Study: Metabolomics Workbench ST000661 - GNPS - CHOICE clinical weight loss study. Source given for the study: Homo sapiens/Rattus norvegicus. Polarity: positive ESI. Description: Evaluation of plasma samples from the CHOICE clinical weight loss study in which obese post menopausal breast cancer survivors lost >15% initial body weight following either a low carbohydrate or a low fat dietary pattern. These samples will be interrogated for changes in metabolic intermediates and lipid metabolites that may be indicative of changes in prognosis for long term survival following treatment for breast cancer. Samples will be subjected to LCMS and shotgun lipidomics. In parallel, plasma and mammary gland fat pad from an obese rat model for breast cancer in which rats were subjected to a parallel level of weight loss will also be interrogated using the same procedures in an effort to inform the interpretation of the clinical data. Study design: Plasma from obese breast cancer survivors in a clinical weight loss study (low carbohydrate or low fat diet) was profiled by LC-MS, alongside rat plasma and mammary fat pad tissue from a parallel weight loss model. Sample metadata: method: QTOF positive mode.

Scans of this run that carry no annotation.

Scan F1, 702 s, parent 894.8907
[877.8590, 0.07]|[877.7313, 0.50]|[623.5032, 0.08]|[621.6168, 0.39]|[614.6213, 0.33]|[613.6174, 0.15]|[612.6091, 0.44]|[599.5038, 0.51]|[597.4856, 1.00]|[573.4913, 0.30]|[547.4770, 0.07]|[264.2689, 0.21]|[263.2516, 0.10]|[262.2533, 0.46]

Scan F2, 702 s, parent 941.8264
[941.8245, 1.00]|[923.7936, 0.01]|[923.7589, 0.03]|[881.7667, 0.02]|[881.7379, 0.02]|[856.7476, 0.03]|[659.5272, 0.01]|[641.5270, 0.01]|[639.5023, 0.02]|[626.5132, 0.01]|[602.5677, 0.01]|[601.5269, 0.02]|[577.5240, 0.01]|[59.0638, 0.04]

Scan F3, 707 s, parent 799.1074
[799.1066, 0.11]|[781.0782, 0.02]|[605.0757, 0.27]|[587.0579, 0.07]|[411.0465, 1.00]|[393.0384, 0.03]|[217.0180, 0.56]

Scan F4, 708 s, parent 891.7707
[874.7674, 0.16]|[856.7437, 0.09]|[618.5381, 0.40]|[617.5402, 0.11]|[604.5391, 0.55]|[603.5322, 0.33]|[594.5534, 0.13]|[593.5395, 0.14]|[592.5386, 1.00]|[591.5332, 0.49]|[590.5256, 0.15]|[578.5216, 0.25]|[577.5175, 0.12]|[576.5092, 0.13]

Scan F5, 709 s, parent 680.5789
[680.5878, 1.00]|[663.4611, 0.47]|[575.5264, 0.11]|[575.5024, 0.29]|[547.4696, 0.08]|[407.3128, 0.30]|[383.3252, 0.17]|[383.3027, 0.10]

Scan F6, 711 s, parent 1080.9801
[1080.9875, 1.00]|[1063.9635, 0.10]|[1022.9155, 0.10]|[995.9042, 0.06]|[783.7265, 0.22]|[781.7068, 0.03]|[771.7217, 0.02]|[769.7053, 0.12]|[745.7096, 0.15]|[743.6892, 0.08]|[603.5363, 0.04]|[599.5013, 0.09]|[575.5031, 0.08]|[195.0361, 0.05]

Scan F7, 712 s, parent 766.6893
[766.6889, 1.00]|[749.6340, 0.02]|[577.5205, 0.34]|[551.5163, 0.03]|[549.4854, 0.12]|[523.4760, 0.02]|[521.4514, 0.11]|[495.4400, 0.06]|[493.4204, 0.28]|[493.3877, 0.08]|[492.4175, 0.03]|[468.4129, 0.03]|[467.4078, 0.33]|[465.3754, 0.02]

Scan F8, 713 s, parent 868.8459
[868.8467, 1.00]|[851.7081, 0.05]|[623.5076, 0.01]|[614.6278, 0.01]|[612.6066, 0.16]|[601.5181, 0.01]|[599.4980, 0.02]|[597.4857, 0.02]|[578.5198, 0.01]|[573.4886, 0.03]|[571.4714, 0.06]|[547.4705, 0.05]|[264.2693, 0.04]|[262.2533, 0.14]

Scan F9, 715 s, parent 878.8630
[876.0079, 0.03]|[875.9467, 0.03]|[861.7846, 0.05]|[622.4888, 0.02]|[605.5469, 0.93]|[604.5385, 0.38]|[603.5323, 0.12]|[598.4929, 0.04]|[581.5394, 0.06]|[580.5379, 0.06]|[579.5296, 1.00]|[578.5228, 0.61]|[577.5195, 0.73]|[576.5060, 0.09]

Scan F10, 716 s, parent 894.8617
[894.8636, 1.00]|[878.7278, 0.03]|[877.7294, 0.09]|[614.6236, 0.08]|[612.6071, 0.13]|[605.5493, 0.01]|[599.5035, 0.10]|[597.4877, 0.16]|[579.5312, 0.02]|[578.5197, 0.01]|[577.5156, 0.01]|[573.4897, 0.05]|[264.2686, 0.07]|[262.2543, 0.10]

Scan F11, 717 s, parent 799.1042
[799.1097, 0.10]|[781.0804, 0.03]|[605.0749, 0.28]|[587.0566, 0.07]|[525.4825, 0.02]|[524.4669, 0.02]|[411.0476, 1.00]|[409.7474, 0.02]|[393.0317, 0.02]|[217.0186, 0.61]

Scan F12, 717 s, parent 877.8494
[874.9870, 0.05]|[860.7755, 0.06]|[621.4852, 0.02]|[606.5524, 0.02]|[604.5385, 0.73]|[603.5345, 0.37]|[602.5228, 0.03]|[597.4848, 0.03]|[580.5351, 0.13]|[579.5303, 0.10]|[578.5228, 1.00]|[577.5190, 0.58]|[576.5076, 0.14]|[575.5038, 0.08]

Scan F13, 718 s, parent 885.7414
[877.7241, 1.00]|[868.7428, 0.19]|[867.7832, 0.18]|[797.6267, 0.17]|[604.5339, 0.56]|[603.5302, 0.69]|[602.5225, 0.16]|[601.5177, 0.20]|[600.5072, 0.18]|[599.5023, 0.16]|[588.5056, 0.32]|[578.5217, 0.72]|[577.5165, 0.46]|[575.5076, 0.14]

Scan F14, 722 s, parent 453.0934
[453.0974, 0.23]|[259.0652, 1.00]|[217.0404, 0.03]|[217.0173, 0.27]

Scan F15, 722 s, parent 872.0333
[854.7297, 0.56]|[836.7204, 0.06]|[615.4963, 0.09]|[600.5057, 0.63]|[599.5027, 0.25]|[598.4908, 0.14]|[597.4885, 0.06]|[589.4802, 0.06]|[577.5191, 0.06]|[576.5054, 0.16]|[575.5038, 0.12]|[574.4907, 1.00]|[573.4871, 0.53]|[572.4763, 0.07]

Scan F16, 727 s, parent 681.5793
[681.5833, 1.00]|[664.4544, 0.07]|[604.5294, 0.02]|[576.5071, 0.07]|[565.2449, 0.04]|[445.3679, 0.11]|[427.3535, 0.11]|[425.3425, 0.03]|[408.3231, 0.04]|[383.3096, 0.02]|[205.1227, 0.04]|[203.1082, 0.02]|[165.0925, 0.12]|[151.0760, 0.02]

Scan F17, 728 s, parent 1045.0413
[1041.6699, 0.04]|[1027.9648, 0.06]|[799.7536, 0.18]|[773.7391, 0.09]|[771.7239, 0.72]|[747.7216, 0.04]|[745.7079, 1.00]|[743.6904, 0.07]|[717.6755, 0.06]|[631.5642, 0.06]|[605.5509, 0.05]|[603.5358, 0.19]|[577.5200, 0.58]|[549.4882, 0.21]

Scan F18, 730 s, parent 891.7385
[891.7332, 1.00]|[874.7676, 0.02]|[856.7371, 0.02]|[618.5545, 0.02]|[618.5191, 0.04]|[604.5345, 0.07]|[603.5352, 0.05]|[594.5499, 0.03]|[593.5552, 0.02]|[592.5378, 0.14]|[591.5319, 0.08]|[590.5213, 0.02]|[578.5252, 0.02]|[576.5127, 0.02]

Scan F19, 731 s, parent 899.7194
[896.9313, 0.03]|[882.7627, 0.46]|[864.7505, 0.04]|[604.5384, 0.04]|[602.5225, 1.00]|[601.5193, 0.54]|[600.5074, 0.61]|[599.5038, 0.32]|[578.5238, 0.03]|[263.2377, 0.03]

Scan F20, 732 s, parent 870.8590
[870.8597, 0.07]|[853.7285, 0.34]|[835.7184, 0.03]|[601.5200, 0.04]|[599.5045, 0.59]|[597.4883, 0.15]|[575.5046, 0.18]|[573.4890, 1.00]|[571.4738, 0.07]|[549.4866, 0.05]|[263.2381, 0.03]

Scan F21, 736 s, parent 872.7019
[870.0010, 0.02]|[855.7441, 0.29]|[837.7338, 0.03]|[601.5186, 0.21]|[599.5035, 0.62]|[577.5187, 0.05]|[575.5036, 1.00]|[573.4882, 0.22]|[263.2369, 0.03]

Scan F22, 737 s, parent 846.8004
[844.0685, 0.03]|[829.7277, 0.18]|[811.7208, 0.03]|[661.6138, 0.02]|[603.5335, 0.03]|[601.5196, 0.72]|[600.5050, 0.02]|[575.5038, 0.64]|[573.4881, 0.60]|[551.5015, 0.03]|[549.4877, 1.00]|[548.4772, 0.05]|[547.4729, 0.70]|[263.2375, 0.04]

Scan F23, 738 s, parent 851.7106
[851.7129, 1.00]|[606.5558, 0.02]|[580.5340, 0.01]|[578.5233, 0.50]|[577.5192, 0.25]|[576.5087, 0.02]|[575.5045, 0.01]|[553.5085, 0.01]|[552.5076, 0.20]|[551.5030, 0.13]|[550.4935, 0.02]|[549.4886, 0.02]

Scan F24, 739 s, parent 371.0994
[355.0731, 0.05]|[353.0461, 0.13]|[329.0083, 0.25]|[310.9954, 0.11]|[295.0062, 0.02]|[268.9505, 0.11]|[266.9984, 0.05]|[195.0364, 1.00]|[184.8548, 0.08]|[134.9788, 0.04]|[118.9852, 0.04]|[116.9687, 0.53]|[114.9572, 0.03]

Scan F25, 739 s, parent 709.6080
[709.6152, 1.00]|[691.6002, 0.02]|[604.5469, 0.02]|[576.5104, 0.02]|[445.3669, 0.16]|[429.3743, 0.02]|[428.3641, 0.03]|[427.3580, 0.18]|[412.3541, 0.03]|[409.3413, 0.03]|[265.2529, 0.02]|[245.1582, 0.03]|[205.1228, 0.02]|[165.0907, 0.13]

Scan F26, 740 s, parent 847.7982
[845.0744, 0.04]|[830.7321, 0.23]|[812.7209, 0.05]|[602.5228, 0.76]|[601.5195, 0.29]|[576.5074, 0.66]|[575.5042, 0.32]|[574.4918, 0.64]|[573.4884, 0.30]|[550.4924, 1.00]|[549.4883, 0.55]|[548.4756, 0.71]|[547.4727, 0.37]|[263.2375, 0.04]

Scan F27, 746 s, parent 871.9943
[854.7308, 0.57]|[836.7231, 0.05]|[615.4978, 0.07]|[600.5071, 0.61]|[599.5038, 0.26]|[598.4918, 0.14]|[597.4879, 0.06]|[577.5185, 0.04]|[576.5069, 0.17]|[575.5036, 0.11]|[574.4913, 1.00]|[573.4882, 0.51]|[572.4756, 0.06]|[550.4917, 0.05]

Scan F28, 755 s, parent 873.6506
[871.0069, 0.03]|[856.7466, 0.36]|[855.7427, 0.03]|[838.7341, 0.03]|[602.5229, 0.18]|[601.5179, 0.10]|[600.5072, 0.61]|[599.5039, 0.30]|[578.5226, 0.04]|[576.5076, 1.00]|[575.5031, 0.62]|[574.4913, 0.19]|[573.4871, 0.11]|[263.2369, 0.03]

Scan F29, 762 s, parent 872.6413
[869.9997, 0.02]|[855.7435, 0.26]|[837.7338, 0.02]|[601.5179, 0.19]|[599.5032, 0.58]|[577.5176, 0.04]|[575.5033, 1.00]|[573.4873, 0.20]|[263.2372, 0.03]

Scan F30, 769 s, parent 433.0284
[433.0309, 0.29]|[238.9998, 1.00]|[217.0175, 0.11]

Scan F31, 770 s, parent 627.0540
[627.0563, 0.24]|[609.0467, 0.43]|[433.0279, 0.72]|[393.0365, 0.37]|[238.9999, 1.00]|[217.0187, 0.16]

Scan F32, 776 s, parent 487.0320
[487.0323, 0.18]|[468.8297, 0.02]|[445.0503, 0.02]|[445.0228, 0.06]|[427.0121, 1.00]|[342.9206, 0.02]|[324.9073, 0.19]|[250.9942, 0.04]|[232.9836, 0.20]|[148.8891, 0.03]|[146.8738, 0.06]

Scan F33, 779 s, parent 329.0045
[329.0076, 0.78]|[310.9992, 0.27]|[293.0066, 0.40]|[268.9556, 0.16]|[250.9970, 0.07]|[232.9827, 0.35]|[195.0365, 1.00]|[182.8424, 0.08]|[181.0677, 0.06]|[174.9918, 0.05]|[148.8902, 0.13]|[146.8752, 0.10]|[116.9681, 0.63]|[98.9850, 0.16]

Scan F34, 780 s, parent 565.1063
[371.0555, 1.00]|[353.0441, 0.03]|[329.0080, 0.16]|[310.9977, 0.06]|[268.9505, 0.03]|[195.0367, 0.26]|[116.9689, 0.03]

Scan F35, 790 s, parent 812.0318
[812.0338, 0.29]|[618.0063, 1.00]|[575.9592, 0.03]|[531.8998, 0.03]|[515.9001, 0.04]|[441.9868, 0.12]

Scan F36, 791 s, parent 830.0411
[830.0462, 0.04]|[812.0328, 0.40]|[636.0164, 0.10]|[618.0054, 1.00]|[575.9612, 0.02]|[515.9018, 0.02]|[441.9874, 0.21]

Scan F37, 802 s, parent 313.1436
[313.1437, 0.29]|[295.2338, 0.02]|[253.2168, 0.03]|[239.0678, 0.03]|[212.1299, 0.05]|[205.0862, 0.30]|[149.0232, 1.00]|[121.0288, 0.03]|[119.0903, 0.22]|[118.0873, 0.31]|[91.0559, 0.88]|[65.0413, 0.02]|[59.0650, 0.02]

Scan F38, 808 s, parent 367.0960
[367.0921, 0.63]|[348.9565, 0.07]|[348.8998, 0.06]|[340.0768, 0.06]|[309.2063, 0.04]|[309.0414, 1.00]|[308.1654, 0.04]|[306.9582, 0.07]|[262.9544, 0.07]|[195.0382, 0.21]|[173.1259, 0.06]|[149.0210, 0.05]|[116.9677, 0.06]|[59.0645, 0.77]

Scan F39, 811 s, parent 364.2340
[364.2306, 1.00]|[281.1997, 0.27]|[281.1791, 0.10]|[281.1603, 0.14]|[281.1176, 0.03]|[196.0394, 0.12]|[195.0348, 0.37]|[170.1295, 0.12]|[130.9331, 0.13]|[116.9695, 0.10]|[84.0821, 0.03]

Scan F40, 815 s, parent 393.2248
[376.2598, 0.06]|[374.9379, 0.08]|[310.1972, 0.08]|[310.1780, 0.05]|[293.0032, 0.07]|[279.1613, 0.07]|[232.9827, 0.06]|[217.0197, 0.05]|[199.1427, 0.08]|[195.0372, 0.31]|[167.0351, 0.11]|[149.0233, 1.00]|[116.9677, 0.05]|[113.1322, 0.05]

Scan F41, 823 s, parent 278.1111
[278.1093, 0.78]|[243.1215, 0.11]|[243.0846, 0.14]|[236.1747, 0.09]|[236.1378, 0.31]|[218.0681, 0.09]|[195.1223, 0.12]|[195.0358, 1.00]|[194.0897, 0.12]|[158.0115, 0.88]|[116.9697, 0.60]|[112.9240, 0.12]|[98.9756, 0.28]|[84.0826, 0.39]

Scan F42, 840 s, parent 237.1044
[195.0360, 0.78]|[159.0321, 0.02]|[158.9965, 0.02]|[152.9891, 0.03]|[134.9787, 0.09]|[116.9687, 1.00]|[114.9531, 0.05]|[98.9771, 0.05]|[88.9386, 0.05]
